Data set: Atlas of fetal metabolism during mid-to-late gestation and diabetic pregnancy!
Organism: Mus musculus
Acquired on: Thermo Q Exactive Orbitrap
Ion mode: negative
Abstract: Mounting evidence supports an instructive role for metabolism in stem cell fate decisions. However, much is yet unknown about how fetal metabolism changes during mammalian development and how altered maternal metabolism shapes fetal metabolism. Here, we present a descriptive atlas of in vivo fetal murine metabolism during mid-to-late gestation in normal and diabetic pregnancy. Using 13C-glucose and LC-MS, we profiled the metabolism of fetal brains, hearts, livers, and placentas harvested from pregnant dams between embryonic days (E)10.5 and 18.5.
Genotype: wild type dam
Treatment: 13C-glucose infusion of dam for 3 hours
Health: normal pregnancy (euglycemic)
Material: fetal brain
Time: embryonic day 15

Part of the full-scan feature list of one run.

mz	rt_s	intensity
717.071	575	1.6e4
173.080	575	1.6e4
545.964	578	1.4e5
276.979	578	1.2e5
543.931	578	1.2e5
570.959	578	1.1e5
284.976	578	1.0e5
158.923	578	8.1e4
528.455	578	7.1e4
323.026	578	6.7e4
480.968	578	6.4e4
465.473	578	6.0e4
271.998	578	5.7e4
748.051	578	5.1e4
392.901	578	4.9e4
511.001	578	4.4e4
781.453	578	4.1e4
535.943	578	4.1e4
583.961	578	4.0e4
770.466	578	3.9e4
456.019	578	3.5e4
252.991	578	3.3e4
126.497	578	3.2e4
542.924	578	3.0e4
272.479	578	2.9e4
424.974	578	2.7e4
584.935	578	2.6e4
830.442	578	2.5e4
184.988	578	2.2e4
260.858	578	2.2e4
407.005	578	2.2e4
587.976	578	1.9e4
509.944	578	1.8e4
264.978	578	1.8e4
141.090	578	1.6e4
663.888	578	1.3e4
467.041	581	1.3e5
263.034	581	1.3e5
254.989	581	1.1e5
549.935	581	9.9e4
282.027	581	9.0e4
766.014	581	8.9e4
519.048	581	8.9e4
264.037	581	8.0e4
317.097	581	7.5e4
308.976	581	5.8e4
416.963	581	5.3e4
787.986	581	3.9e4
312.462	581	3.9e4
415.073	581	3.5e4
770.023	581	2.4e4
230.995	581	2.1e4
551.934	581	1.7e4
254.247	581	1.4e4
313.033	581	1.3e4
339.034	584	6.2e4
296.006	584	5.9e4
647.912	584	5.6e4
373.098	584	4.0e4
742.063	584	3.5e4
587.934	584	3.0e4
378.979	584	2.7e4
160.960	584	2.7e4
264.974	584	2.7e4
281.002	584	2.3e4
460.177	584	2.3e4
260.123	584	2.3e4
538.946	584	2.2e4
393.005	587	4.0e4
349.052	587	3.3e4
294.027	587	2.7e4
275.086	587	2.7e4
282.961	587	1.7e4
314.904	587	1.6e4
500.079	591	7.6e4
274.139	591	6.6e4
316.032	591	4.8e4
566.120	591	4.2e4
569.129	591	3.8e4
407.051	591	3.1e4
550.937	591	2.8e4
262.961	591	2.4e4
149.007	591	2.4e4
243.062	591	2.4e4
341.107	591	1.7e4
361.016	591	1.5e4
200.001	591	1.2e4
286.011	591	1.2e4
511.102	594	1.9e5
443.014	594	1.4e5
475.084	594	6.5e4
545.146	594	6.1e4
832.048	594	5.6e4
810.074	594	5.5e4
415.518	594	5.0e4
479.034	594	4.2e4
129.041	594	3.8e4
443.095	594	3.7e4
184.966	594	3.6e4
263.040	594	3.1e4
126.029	594	1.6e4
629.271	594	1.4e4
495.107	597	1.4e5
423.040	597	1.3e5
492.083	597	1.3e5
288.082	597	1.2e5
187.994	597	7.9e4
513.118	597	7.2e4
182.954	597	6.5e4
347.045	597	5.0e4
200.054	597	4.9e4
459.063	597	4.4e4
521.017	597	3.8e4
108.036	597	3.8e4
121.518	597	3.7e4
130.533	597	3.6e4
244.044	597	3.5e4
444.099	597	3.5e4
75.770	597	3.1e4
514.168	597	3.0e4
341.028	597	2.9e4
156.028	597	2.7e4
341.037	597	2.3e4
155.044	597	1.8e4
198.916	597	1.6e4
381.058	597	1.6e4
168.979	600	8.0e4
303.096	600	6.1e4
445.022	600	4.4e4
325.051	600	2.8e4
195.006	600	2.4e4
423.990	600	2.1e4
330.021	600	1.9e4
113.059	600	1.5e4
129.998	600	1.1e4
338.064	603	6.1e4
184.966	603	4.8e4
211.995	603	2.1e4
278.247	603	1.2e4
130.040	603	1.1e4
185.116	603	9.5e3
182.987	606	7.6e4
915.229	606	2.8e4
259.011	606	2.4e4
387.042	606	2.3e4
747.065	606	2.3e4
629.528	606	1.9e4
171.076	606	1.8e4
160.023	606	9.4e3
306.065	610	1.9e5
731.098	610	1.5e5
271.055	610	1.1e5
569.548	610	8.7e4
655.106	610	7.6e4
318.092	610	6.2e4
649.093	610	5.8e4
333.026	610	5.3e4
140.070	610	3.4e4
580.538	610	3.3e4
928.206	610	3.1e4
334.024	610	3.1e4
618.535	610	3.0e4
184.059	610	2.9e4
152.786	610	2.8e4
829.073	610	2.5e4
203.042	610	2.4e4
70.348	610	2.4e4
853.207	610	2.3e4
200.984	610	2.2e4
807.095	610	2.0e4
393.077	610	2.0e4
304.060	610	2.0e4
303.117	610	1.6e4
144.028	610	1.5e4
329.026	610	1.4e4
690.092	610	1.3e4
577.536	610	1.3e4
677.086	610	1.2e4
183.101	610	9.2e3
254.980	613	8.0e4
293.532	613	5.2e4
822.228	613	4.3e4
380.013	613	3.7e4
267.037	613	3.6e4
753.080	613	3.5e4
182.979	613	3.2e4
205.033	613	3.0e4
182.973	613	2.9e4
307.149	613	2.6e4
682.107	613	2.6e4
123.900	613	1.6e4
94.969	613	1.5e4
157.060	613	1.5e4
158.080	613	1.4e4
166.042	613	1.1e4
744.079	616	1.4e5
353.002	616	1.4e5
371.536	616	1.1e5
356.385	616	7.9e4
182.954	616	6.8e4
714.240	616	5.7e4
210.970	616	5.0e4
275.087	616	3.9e4
248.022	616	3.4e4
175.997	616	3.1e4
554.119	616	2.8e4
671.115	616	1.9e4
465.979	616	1.8e4
223.008	616	1.4e4
201.075	616	9.6e3
610.109	619	1.1e5
201.134	619	9.6e4
351.055	619	5.1e4
304.077	619	4.8e4
186.963	619	3.5e4
118.997	619	3.4e4
288.948	619	3.2e4
304.551	619	2.4e4
116.981	619	2.2e4
812.213	619	2.1e4
138.969	623	2.1e5
166.973	623	1.4e5
401.048	623	1.3e5
247.055	623	1.2e5
246.060	623	1.0e5
404.041	623	6.5e4
313.002	623	5.8e4
359.038	623	4.8e4
169.983	623	3.0e4
229.045	623	2.8e4
228.049	623	2.2e4
180.979	623	2.1e4
390.979	623	2.0e4
312.006	623	1.5e4
264.941	626	2.0e5
344.027	626	1.5e5
252.913	626	1.4e5
308.046	626	1.1e5
298.023	626	1.0e5
282.951	626	8.4e4
306.996	626	7.2e4
272.913	626	5.9e4
395.085	626	5.9e4
348.900	626	5.8e4
254.902	626	5.7e4
97.958	626	4.7e4
218.903	626	4.3e4
232.882	626	4.2e4
152.916	626	3.8e4
298.035	626	3.0e4
176.931	626	2.8e4
79.955	626	2.8e4
271.923	626	2.8e4
339.025	626	2.6e4
345.022	626	2.4e4
184.968	626	1.5e4
232.891	626	1.4e4
216.917	630	1.2e5
196.930	630	8.6e4
195.925	630	8.3e4
158.933	630	7.5e4
182.955	630	7.4e4
136.938	630	4.6e4
96.961	630	4.3e4
238.899	630	3.5e4
254.989	630	3.4e4
238.890	630	3.4e4
336.866	630	2.6e4
134.914	630	2.6e4
136.951	630	2.5e4
180.941	630	2.3e4
314.894	630	2.1e4
96.954	630	1.8e4
192.908	630	1.7e4
269.247	630	1.4e4
320.016	630	1.4e4
330.028	630	1.4e4
288.985	633	2.0e5
275.016	633	4.7e4
96.955	633	3.4e4
336.014	633	2.6e4
273.000	633	2.0e4
224.904	633	1.5e4
230.962	633	1.0e4
252.958	636	5.4e4
183.029	636	2.9e4
586.057	636	2.6e4
230.984	636	1.4e4
402.992	640	1.5e5
131.024	640	9.6e4
526.907	640	7.2e4
463.997	640	5.7e4
182.937	640	5.0e4
602.901	640	4.5e4
493.942	640	4.2e4
520.904	640	4.1e4
463.981	640	4.0e4
220.503	640	3.6e4
362.048	640	3.5e4
265.466	640	3.2e4
191.039	640	3.1e4
240.975	640	3.1e4
290.966	640	2.9e4
190.948	640	2.7e4
580.934	640	2.6e4
473.471	640	2.1e4
323.026	640	1.9e4
158.923	640	1.9e4
542.886	640	1.8e4
273.463	640	1.8e4
184.934	640	1.7e4
212.987	643	1.7e5
176.017	643	1.3e5
87.007	643	1.3e5
85.028	643	1.3e5
113.014	643	1.2e5
372.968	643	1.0e5
182.990	643	6.9e4
293.995	643	6.6e4
232.001	643	5.2e4
233.005	643	4.1e4
86.031	643	3.8e4
310.965	643	3.6e4
177.021	643	3.4e4
607.076	643	3.4e4
180.520	643	3.0e4
217.014	643	2.8e4
522.938	643	2.7e4
114.017	643	2.7e4
371.972	643	2.6e4
301.530	643	2.6e4
624.883	643	2.4e4
392.901	643	2.0e4
228.974	643	9.6e3
251.164	643	9.4e3
604.066	647	1.6e5
230.998	647	1.6e5
191.010	647	1.3e5
213.000	647	1.1e5
366.024	647	4.3e4
192.014	647	4.0e4
310.976	647	4.0e4
214.003	647	3.4e4
191.054	647	3.3e4
190.983	647	3.2e4
215.007	647	2.9e4
191.003	647	2.7e4
246.975	647	2.5e4
610.086	647	2.4e4
300.948	647	2.2e4
232.996	647	2.2e4
184.951	647	2.2e4
126.987	647	2.1e4
182.929	647	2.0e4
332.946	647	1.9e4
539.990	647	1.9e4
405.026	647	1.4e4
180.065	647	9.3e3
262.055	650	9.2e4
252.980	650	4.8e4
234.982	650	4.2e4
332.958	650	1.7e4
193.006	650	1.3e4
235.985	650	1.3e4
148.060	650	1.0e4
190.987	653	1.2e5
191.990	653	3.4e4
192.993	653	3.0e4
404.128	653	2.9e4
269.211	653	1.3e4
308.976	653	1.2e4
171.999	653	1.2e4
221.181	653	9.4e3
366.988	653	9.4e3
345.007	657	6.8e4
341.996	657	5.8e4
175.023	657	5.5e4
205.033	657	4.5e4
191.088	657	3.9e4
168.989	657	3.3e4
244.045	657	2.2e4
264.017	657	1.9e4
238.909	657	1.7e4
263.040	657	1.2e4
505.944	657	1.0e4
251.468	661	1.7e5
503.942	661	9.2e4
249.143	661	4.7e4
360.968	661	4.0e4
260.473	661	3.7e4
264.974	661	3.6e4
525.016	661	3.3e4
128.070	661	2.5e4
180.950	661	2.3e4
525.922	661	2.3e4
300.456	661	1.8e4
521.953	661	1.6e4
198.916	661	1.4e4
187.143	661	1.4e4
103.918	661	1.1e4
